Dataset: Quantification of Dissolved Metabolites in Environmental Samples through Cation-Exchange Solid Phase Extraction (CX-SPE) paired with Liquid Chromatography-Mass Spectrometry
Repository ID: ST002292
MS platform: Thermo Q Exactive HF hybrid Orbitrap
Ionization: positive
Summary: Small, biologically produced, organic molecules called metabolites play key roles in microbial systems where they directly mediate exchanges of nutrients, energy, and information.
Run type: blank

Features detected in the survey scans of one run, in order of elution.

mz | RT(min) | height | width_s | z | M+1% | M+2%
251.223 | 10.16 | 1.5e4 | 15 | - | - | -
167.118 | 10.16 | 1.5e4 | 7 | - | - | -
487.080 | 10.17 | 2.9e4 | 11 | - | - | -
158.081 | 10.17 | 2.4e4 | 82 | - | - | -
348.134 | 10.17 | 2.1e4 | 6 | - | - | -
238.108 | 10.17 | 2.1e4 | 5 | - | - | -
148.112 | 10.17 | 2.0e4 | 80 | - | - | -
79.042 | 10.17 | 2.0e4 | 149 | - | - | -
340.620 | 10.17 | 1.8e4 | 22 | - | - | -
107.050 | 10.19 | 6.1e4 | 35 | - | - | -
275.992 | 10.19 | 5.2e4 | 12 | - | - | -
109.102 | 10.20 | 1.9e4 | 17 | - | - | -
470.207 | 10.20 | 1.8e4 | 11 | - | - | -
379.592 | 10.20 | 1.6e4 | 9 | - | - | -
355.935 | 10.22 | 2.2e4 | 78 | - | - | -
678.997 | 10.22 | 1.9e4 | 11 | - | - | -
112.040 | 10.22 | 1.9e4 | 29 | - | - | -
385.197 | 10.22 | 1.8e4 | 28 | - | - | -
149.060 | 10.22 | 1.5e4 | 13 | - | - | -
176.140 | 10.23 | 2.1e4 | 15 | - | - | -
492.325 | 10.23 | 2.0e4 | 173 | - | - | -
222.113 | 10.23 | 1.7e4 | 7 | - | - | -
103.956 | 10.23 | 1.6e4 | 76 | - | - | -
350.613 | 10.23 | 1.5e4 | 7 | - | - | -
145.986 | 10.25 | 3.1e4 | 190 | - | - | -
241.155 | 10.25 | 2.8e4 | 72 | - | - | -
275.278 | 10.25 | 2.1e4 | 21 | - | - | -
272.152 | 10.25 | 1.8e4 | 13 | - | - | -
216.067 | 10.25 | 1.7e4 | 26 | - | - | -
233.112 | 10.25 | 1.7e4 | 19 | - | - | -
371.093 | 10.26 | 1.8e4 | 33 | - | - | -
429.700 | 10.26 | 1.7e4 | 10 | - | - | -
103.095 | 10.26 | 1.6e4 | 8 | - | - | -
111.081 | 10.26 | 1.5e4 | 7 | - | - | -
722.510 | 10.28 | 2.0e4 | 53 | - | - | -
368.601 | 10.28 | 1.9e4 | 4 | - | - | -
261.121 | 10.28 | 1.7e4 | 30 | - | - | -
150.092 | 10.28 | 1.6e4 | 10 | - | - | -
157.134 | 10.28 | 1.6e4 | 8 | - | - | -
136.022 | 10.30 | 6.2e4 | 21 | - | - | -
106.053 | 10.30 | 3.3e4 | 9 | - | - | -
208.119 | 10.30 | 1.8e4 | 7 | - | - | -
174.011 | 10.31 | 9.0e4 | 12 | - | - | -
385.099 | 10.31 | 5.2e4 | 13 | - | - | -
214.127 | 10.31 | 2.9e4 | 48 | - | - | -
574.205 | 10.31 | 2.0e4 | 8 | - | - | -
352.260 | 10.31 | 2.0e4 | 8 | - | - | -
397.399 | 10.31 | 1.9e4 | 6 | - | - | -
243.134 | 10.31 | 1.6e4 | 7 | - | - | -
152.029 | 10.33 | 6.7e4 | 11 | - | - | -
129.041 | 10.33 | 3.0e4 | 14 | - | - | -
129.139 | 10.33 | 1.9e4 | 23 | - | - | -
195.113 | 10.33 | 1.7e4 | 7 | - | - | -
135.056 | 10.33 | 1.6e4 | 22 | - | - | -
415.132 | 10.34 | 2.2e4 | 10 | - | - | -
596.187 | 10.34 | 1.9e4 | 8 | - | - | -
144.081 | 10.34 | 1.6e4 | 5 | - | - | -
249.124 | 10.36 | 2.2e4 | 32 | - | - | -
152.071 | 10.36 | 1.9e4 | 13 | - | - | -
171.074 | 10.36 | 1.6e4 | 8 | - | - | -
312.276 | 10.38 | 2.8e4 | 71 | - | - | -
164.107 | 10.38 | 2.0e4 | 26 | - | - | -
134.081 | 10.38 | 2.0e4 | 9 | - | - | -
407.050 | 10.38 | 1.6e4 | 35 | - | - | -
353.043 | 10.39 | 3.3e4 | 9 | - | - | -
141.955 | 10.39 | 2.6e4 | 8 | - | - | -
466.991 | 10.39 | 2.3e4 | 78 | - | - | -
131.126 | 10.39 | 2.1e4 | 54 | - | - | -
210.076 | 10.39 | 1.9e4 | 9 | - | - | -
229.199 | 10.39 | 1.8e4 | 29 | - | - | -
207.124 | 10.39 | 1.8e4 | 56 | - | - | -
131.163 | 10.41 | 2.1e4 | 42 | - | - | -
180.113 | 10.41 | 1.7e4 | 44 | - | - | -
153.066 | 10.41 | 1.5e4 | 7 | - | - | -
161.092 | 10.42 | 4.1e4 | 13 | - | - | -
205.069 | 10.42 | 2.2e4 | 20 | - | - | -
162.113 | 10.42 | 1.6e4 | 8 | - | - | -
561.083 | 10.44 | 2.0e4 | 42 | - | - | -
540.231 | 10.44 | 2.0e4 | 30 | - | - | -
178.987 | 10.44 | 1.7e4 | 4 | - | - | -
302.306 | 10.44 | 1.5e4 | 15 | - | - | -
475.705 | 10.45 | 2.9e4 | 31 | - | - | -
368.601 | 10.45 | 2.3e4 | 21 | - | - | -
244.118 | 10.45 | 1.6e4 | 16 | - | - | -
393.291 | 10.45 | 1.6e4 | 7 | - | - | -
130.134 | 10.47 | 4.0e4 | 5 | - | - | -
128.119 | 10.47 | 3.6e4 | 7 | - | - | -
154.134 | 10.47 | 2.6e4 | 15 | - | - | -
155.129 | 10.47 | 2.4e4 | 9 | - | - | -
112.095 | 10.47 | 2.2e4 | 8 | - | - | -
155.082 | 10.47 | 2.1e4 | 27 | - | - | -
86.072 | 10.47 | 1.8e4 | 58 | - | - | -
183.124 | 10.47 | 1.8e4 | 9 | - | - | -
153.102 | 10.47 | 1.7e4 | 46 | - | - | -
88.088 | 10.47 | 1.7e4 | 6 | - | - | -
89.035 | 10.47 | 1.7e4 | 24 | - | - | -
532.721 | 10.47 | 1.7e4 | 10 | - | - | -
164.082 | 10.47 | 1.5e4 | 8 | - | - | -
136.022 | 10.49 | 4.9e4 | 7 | - | - | -
469.705 | 10.49 | 3.7e4 | 51 | - | - | -
85.040 | 10.49 | 2.1e4 | 124 | - | - | -
170.027 | 10.49 | 2.0e4 | 27 | - | - | -
204.124 | 10.49 | 1.9e4 | 6 | - | - | -
115.051 | 10.49 | 1.9e4 | 55 | - | - | -
102.075 | 10.49 | 1.9e4 | 11 | - | - | -
397.974 | 10.49 | 1.9e4 | 67 | - | - | -
109.102 | 10.49 | 1.8e4 | 69 | - | - | -
576.194 | 10.49 | 1.8e4 | 26 | - | - | -
452.322 | 10.49 | 1.8e4 | 14 | - | - | -
118.117 | 10.49 | 1.7e4 | 6 | - | - | -
138.055 | 10.49 | 1.6e4 | 30 | - | - | -
128.071 | 10.49 | 1.6e4 | 13 | - | - | -
298.177 | 10.49 | 1.5e4 | 21 | - | - | -
369.102 | 10.50 | 2.1e4 | 33 | - | - | -
247.140 | 10.50 | 2.0e4 | 13 | - | - | -
515.988 | 10.50 | 1.9e4 | 40 | - | - | -
250.178 | 10.50 | 1.7e4 | 13 | - | - | -
245.113 | 10.50 | 1.6e4 | 10 | - | - | -
89.108 | 10.50 | 1.6e4 | 26 | - | - | -
150.113 | 10.53 | 1.6e4 | 35 | - | - | -
105.045 | 10.56 | 8.2e4 | 218 | - | - | -
120.081 | 10.56 | 1.6e4 | 42 | - | - | -
106.053 | 10.58 | 4.5e4 | 25 | - | - | -
448.194 | 10.58 | 4.2e4 | 43 | 2 | 48 | -
133.064 | 10.58 | 2.3e4 | 9 | - | - | -
169.097 | 10.58 | 1.7e4 | 30 | - | - | -
67.030 | 10.58 | 1.5e4 | 9 | - | - | -
213.094 | 10.60 | 7.7e4 | 8 | - | - | -
189.087 | 10.60 | 2.4e4 | 14 | - | - | -
198.149 | 10.60 | 1.8e4 | 50 | - | - | -
316.015 | 10.60 | 1.8e4 | 45 | - | - | -
313.997 | 10.60 | 1.6e4 | 8 | - | - | -
291.069 | 10.61 | 1.6e4 | 16 | - | - | -
98.985 | 10.61 | 1.5e4 | 14 | - | - | -
173.129 | 10.63 | 2.0e4 | 18 | - | - | -
180.045 | 10.63 | 1.7e4 | 6 | - | - | -
447.692 | 10.64 | 7.0e4 | 107 | 1 | 29 | -
139.098 | 10.64 | 2.5e4 | 8 | - | - | -
185.140 | 10.64 | 1.7e4 | 8 | - | - | -
162.076 | 10.64 | 1.6e4 | 11 | - | - | -
220.134 | 10.64 | 1.5e4 | 29 | - | - | -
177.114 | 10.66 | 1.8e4 | 35 | - | - | -
84.081 | 10.66 | 1.6e4 | 52 | - | - | -
204.124 | 10.66 | 1.5e4 | 9 | - | - | -
159.031 | 10.68 | 1.8e4 | 65 | - | - | -
156.991 | 10.68 | 1.7e4 | 25 | - | - | -
130.134 | 10.69 | 2.1e4 | 23 | - | - | -
158.093 | 10.69 | 1.6e4 | 10 | - | - | -
112.040 | 10.72 | 2.1e4 | 126 | - | - | -
181.097 | 10.72 | 2.1e4 | 12 | - | - | -
350.612 | 10.72 | 1.8e4 | 13 | - | - | -
615.262 | 10.72 | 1.7e4 | 30 | - | - | -
393.291 | 10.72 | 1.6e4 | 11 | - | - | -
210.113 | 10.72 | 1.6e4 | 26 | - | - | -
252.145 | 10.74 | 5.9e4 | 64 | - | - | -
315.301 | 10.74 | 1.8e4 | 43 | - | - | -
137.071 | 10.74 | 1.8e4 | 110 | - | - | -
336.326 | 10.75 | 2.6e4 | 110 | - | - | -
302.306 | 10.75 | 1.7e4 | 21 | - | - | -
166.087 | 10.75 | 1.6e4 | 15 | - | - | -
406.204 | 10.77 | 3.4e4 | 52 | - | - | -
430.024 | 10.77 | 2.5e4 | 137 | - | - | -
277.200 | 10.77 | 2.1e4 | 80 | - | - | -
176.140 | 10.77 | 2.0e4 | 62 | - | - | -
139.097 | 10.77 | 1.9e4 | 8 | - | - | -
380.174 | 10.77 | 1.6e4 | 16 | - | - | -
354.027 | 10.77 | 1.5e4 | 15 | - | - | -
179.065 | 10.79 | 3.3e4 | 127 | - | - | -
128.071 | 10.79 | 1.5e4 | 10 | - | - | -
202.109 | 10.80 | 1.7e4 | 10 | - | - | -
123.067 | 10.80 | 1.7e4 | 6 | - | - | -
335.159 | 10.80 | 1.5e4 | 23 | - | - | -
90.056 | 10.82 | 8.9e4 | 6 | - | - | -
89.108 | 10.82 | 1.6e4 | 24 | - | - | -
420.121 | 10.83 | 1.8e4 | 21 | - | - | -
275.278 | 10.83 | 1.7e4 | 80 | - | - | -
397.399 | 10.83 | 1.7e4 | 26 | - | - | -
133.062 | 10.87 | 2.0e4 | 18 | - | - | -
241.030 | 10.87 | 1.7e4 | 11 | - | - | -
124.040 | 10.90 | 3.1e4 | 21 | - | - | -
93.035 | 10.90 | 1.7e4 | 51 | - | - | -
150.092 | 10.90 | 1.7e4 | 269 | - | - | -
149.060 | 10.90 | 1.6e4 | 27 | - | - | -
398.001 | 10.90 | 1.5e4 | 12 | - | - | -
175.072 | 10.91 | 2.4e4 | 13 | - | - | -
224.100 | 10.91 | 1.9e4 | 83 | - | - | -
233.125 | 10.93 | 3.7e4 | 16 | - | - | -
133.063 | 10.93 | 2.2e4 | 25 | - | - | -
374.029 | 10.93 | 1.8e4 | 21 | - | - | -
393.291 | 10.93 | 1.7e4 | 10 | - | - | -
429.199 | 10.93 | 1.6e4 | 7 | - | - | -
317.998 | 10.95 | 1.6e4 | 6 | - | - | -
147.077 | 10.96 | 1.8e4 | 41 | - | - | -
196.061 | 10.99 | 2.9e4 | 11 | - | - | -
158.097 | 11.03 | 1.6e4 | 8 | - | - | -
402.016 | 11.04 | 1.7e4 | 38 | - | - | -
371.093 | 11.04 | 1.7e4 | 43 | - | - | -
180.102 | 11.04 | 1.6e4 | 55 | - | - | -
89.060 | 11.04 | 1.5e4 | 7 | - | - | -
106.053 | 11.09 | 3.8e4 | 23 | - | - | -
